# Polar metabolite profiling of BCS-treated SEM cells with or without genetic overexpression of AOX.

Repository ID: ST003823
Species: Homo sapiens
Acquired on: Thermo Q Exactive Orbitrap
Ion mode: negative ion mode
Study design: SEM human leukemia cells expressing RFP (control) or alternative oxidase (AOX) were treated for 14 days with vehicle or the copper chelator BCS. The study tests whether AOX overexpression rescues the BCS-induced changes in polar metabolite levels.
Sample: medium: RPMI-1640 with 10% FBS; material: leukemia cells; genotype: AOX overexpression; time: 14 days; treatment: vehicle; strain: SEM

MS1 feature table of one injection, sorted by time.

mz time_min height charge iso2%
100.965 18.61 5.7e4 - -
196.926 18.61 5.2e4 - -
618.652 18.63 9.9e4 - -
139.976 18.64 1.1e6 - -
118.958 18.64 4.9e5 - -
414.766 18.64 3.6e5 - -
360.797 18.64 2.2e5 - -
74.968 18.64 1.7e5 - -
416.764 18.64 1.3e5 - -
338.816 18.64 1.1e5 - -
97.984 18.64 9.5e4 - -
141.974 18.64 7.8e4 - -
298.862 18.64 7.4e4 - -
98.949 18.64 6.4e4 - -
336.818 18.66 3.5e5 - -
240.857 18.66 7.1e4 - -
162.948 18.67 1.5e5 - -
552.677 18.67 8.5e4 - -
177.931 18.67 8.2e4 - -
216.916 18.67 7.2e4 - -
119.002 18.67 6.1e4 - -
598.667 18.67 6.0e4 - -
292.828 18.69 1.0e6 1 29
238.859 18.69 9.3e5 - -
496.711 18.69 2.9e5 1 -
436.773 18.69 1.1e5 - -
474.729 18.69 9.5e4 - -
612.644 18.69 6.3e4 - -
210.882 18.69 6.0e4 - -
161.953 18.69 5.0e4 - -
374.774 18.71 5.5e5 1 38
512.685 18.71 1.9e5 - -
237.865 18.71 1.0e5 - -
514.683 18.71 9.5e4 - -
554.677 18.71 5.4e4 - -
430.740 18.72 2.2e5 1 44
117.963 18.72 7.6e4 - -
114.980 18.72 7.2e4 - -
172.917 18.72 6.3e4 - -
650.600 18.72 5.5e4 - -
438.772 18.72 5.1e4 - -
634.626 18.74 9.3e4 - -
636.624 18.74 5.2e4 - -
596.668 18.74 8.0e4 1 -
99.009 18.77 2.6e5 - -
112.988 18.79 5.5e4 - -
87.045 18.82 3.8e5 - -
244.906 18.89 3.1e5 - -
326.852 18.89 2.1e5 - -
448.790 18.89 8.7e4 - -
129.019 19.00 3.8e5 - -
112.988 19.03 7.2e4 - -
382.818 19.05 1.1e5 - -
448.790 19.06 8.5e4 1 19
326.852 19.08 1.8e5 - -
366.845 19.08 1.2e5 - -
80.965 19.13 3.2e5 - -
244.906 19.15 2.1e5 - -
310.878 19.15 1.2e5 - -
432.816 19.16 7.1e4 - -
129.019 19.24 3.6e5 - -
87.045 19.26 3.3e5 - -
112.988 19.26 6.0e4 - -
80.965 19.32 3.1e5 - -
99.009 19.32 2.7e5 - -
294.904 19.44 1.2e5 - -
400.868 19.44 9.6e4 - -
416.842 19.44 7.2e4 - -
350.870 19.44 7.1e4 - -
129.019 19.47 3.3e5 - -
110.025 19.47 2.4e5 - -
334.896 19.55 1.1e5 - -
112.988 19.55 6.7e4 - -
93.019 19.55 6.2e4 - -
400.868 19.55 6.1e4 - -
112.988 19.63 5.7e4 - -
129.019 19.65 3.6e5 - -
80.965 19.65 2.9e5 - -
112.988 19.81 6.0e4 - -
